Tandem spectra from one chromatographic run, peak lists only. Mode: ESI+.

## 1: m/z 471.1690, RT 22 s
m/e;Height
192.0466;27
230.0543;24
244.0703;155
247.0786;999
248.0820;100

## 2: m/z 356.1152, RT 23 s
m/e;Height
136.0202;599
145.0257;377
150.0358;390
159.0405;220
178.0307;324
192.0463;509
207.0522;429
221.0340;203
230.0540;355
244.0696;999

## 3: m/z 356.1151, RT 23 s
m/e;Height
136.0200;511
145.0247;377
150.0361;450
177.0397;192
178.0309;290
192.0464;532
207.0515;316
221.0353;244
230.0550;347
244.0698;999

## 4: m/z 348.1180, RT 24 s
m/e;Height
136.0197;412
145.0245;328
150.0358;548
159.0407;195
178.0300;317
192.0468;511
207.0513;317
221.0356;312
230.0548;303
244.0701;999

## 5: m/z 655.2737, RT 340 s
m/e;Height
655.1838;48
655.2777;999

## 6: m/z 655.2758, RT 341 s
m/e;Height
655.2754;999

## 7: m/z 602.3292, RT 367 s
m/e;Height
102.0527;37
264.2675;53
265.2522;63
282.2778;210
300.2890;84
324.2915;95
342.2484;44
342.3013;999
343.3048;258
527.0891;45

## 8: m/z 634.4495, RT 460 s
m/e;Height
633.3267;999
634.3296;245

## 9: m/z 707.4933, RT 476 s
m/e;Height
707.3842;35
707.4910;999

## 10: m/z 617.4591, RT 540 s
m/e;Height
289.9422;29
331.9510;31
393.9729;40
413.9730;52
455.9846;62
475.9932;44
477.9891;140
540.0038;337
558.0176;95
617.4604;999

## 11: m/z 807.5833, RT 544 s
m/e;Height
146.9820;100
184.0708;57
603.5327;29
605.5426;31
627.5273;45
628.5350;25
751.5273;50
807.5831;999

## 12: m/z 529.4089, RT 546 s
m/e;Height
365.1098;33
529.4082;999

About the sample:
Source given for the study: food metagenome
MS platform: maXis
Study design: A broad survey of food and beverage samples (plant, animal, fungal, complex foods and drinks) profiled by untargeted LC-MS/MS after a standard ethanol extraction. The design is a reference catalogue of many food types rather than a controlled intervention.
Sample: extract: ethanol-water (19:1); material: Yeast; food category: food_source_fungi; method: C18 reverse phase UHPLC, ESI positive, Bruker maXis impact HD; setting: solid material, frozen
Title: GFOP - Food - Beverage - Data set 1
Keywords: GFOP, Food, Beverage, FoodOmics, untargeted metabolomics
